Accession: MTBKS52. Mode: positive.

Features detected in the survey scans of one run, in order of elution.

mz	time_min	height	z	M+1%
593.539	15.68	3.9e1	-	-
511.470	15.68	2.6e1	-	-
478.414	15.68	1.6e1	-	-
567.519	15.69	4.2e1	-	-
508.447	15.69	4.1e1	-	-
633.570	15.69	3.5e1	-	-
496.451	15.69	3.4e1	-	-
223.987	15.69	3.1e1	-	-
663.600	15.69	2.4e1	-	-
528.523	15.69	2.3e1	-	-
687.602	15.69	2.1e1	-	-
573.483	15.69	2.0e1	-	-
284.905	15.69	1.9e1	-	-
932.550	15.69	3.7e1	-	-
186.981	15.69	3.3e1	-	-
613.478	15.69	2.9e1	-	-
661.598	15.69	2.1e1	-	-
698.597	15.69	2.0e1	-	-
182.965	15.70	5.4e1	-	-
112.521	15.70	4.8e1	-	-
595.558	15.70	3.0e1	-	-
631.531	15.70	3.0e1	-	-
701.623	15.70	1.4e1	-	-
540.508	15.71	6.4e1	-	-
524.476	15.71	5.8e1	1	49
522.467	15.71	4.9e1	-	-
652.619	15.71	4.1e1	-	-
581.537	15.71	3.3e1	-	-
706.660	15.71	2.5e1	-	-
114.017	15.71	1.7e1	-	-
608.568	15.72	6.9e1	-	-
510.467	15.72	5.0e1	-	-
660.590	15.72	4.9e1	-	-
577.500	15.72	3.5e1	-	-
548.472	15.73	5.4e1	-	-
569.549	15.73	2.7e1	-	-
639.602	15.73	2.6e1	-	-
704.648	15.73	2.6e1	-	-
115.968	15.73	2.4e1	-	-
568.409	15.73	2.2e1	-	-
726.631	15.73	1.9e1	-	-
712.593	15.73	1.9e1	-	-
550.492	15.74	7.3e1	-	-
662.609	15.74	4.7e1	-	-
565.514	15.74	4.4e1	-	-
666.615	15.74	4.1e1	-	-
659.585	15.74	3.0e1	-	-
138.979	15.74	1.7e1	-	-
630.543	15.75	5.1e1	-	-
186.977	15.75	4.8e1	-	-
678.640	15.75	4.4e1	-	-
611.567	15.75	3.8e1	-	-
537.490	15.75	3.3e1	-	-
675.614	15.75	2.8e1	-	-
110.024	15.75	2.0e1	-	-
471.303	15.75	1.9e1	-	-
365.251	15.75	3.9e1	-	-
529.346	15.75	3.8e1	-	-
635.573	15.75	3.4e1	-	-
504.414	15.75	1.7e1	-	-
601.387	15.75	1.6e1	-	-
555.530	15.76	3.0e1	-	-
547.465	15.76	2.1e1	-	-
643.546	15.76	2.0e1	-	-
576.505	15.77	7.3e1	-	-
600.496	15.77	4.6e1	-	-
572.467	15.77	3.5e1	-	-
556.524	15.77	3.3e1	-	-
649.594	15.77	3.2e1	-	-
544.441	15.77	2.7e1	-	-
145.955	15.77	2.7e1	-	-
715.145	15.77	2.1e1	-	-
273.160	15.77	1.9e1	-	-
422.162	15.77	1.8e1	-	-
928.162	15.77	1.8e1	-	-
714.400	15.77	1.4e1	-	-
406.305	15.78	4.2e1	-	-
631.537	15.78	3.0e1	-	-
625.594	15.78	2.9e1	-	-
615.527	15.78	2.7e1	-	-
505.205	15.78	2.0e1	-	-
492.417	15.78	1.8e1	-	-
455.261	15.78	1.4e1	-	-
607.375	15.79	4.8e1	-	-
782.493	15.79	4.1e1	-	-
702.626	15.79	3.1e1	-	-
356.173	15.79	3.0e1	-	-
532.439	15.79	2.7e1	-	-
641.529	15.79	1.9e1	-	-
805.478	15.79	1.8e1	-	-
622.574	15.80	7.3e1	1	54
616.527	15.80	5.5e1	-	-
539.501	15.80	4.2e1	-	-
537.482	15.80	3.6e1	-	-
690.621	15.80	3.4e1	-	-
684.582	15.80	2.4e1	-	-
457.293	15.80	2.1e1	-	-
103.963	15.80	1.8e1	-	-
138.983	15.80	1.7e1	-	-
602.517	15.80	5.7e1	-	-
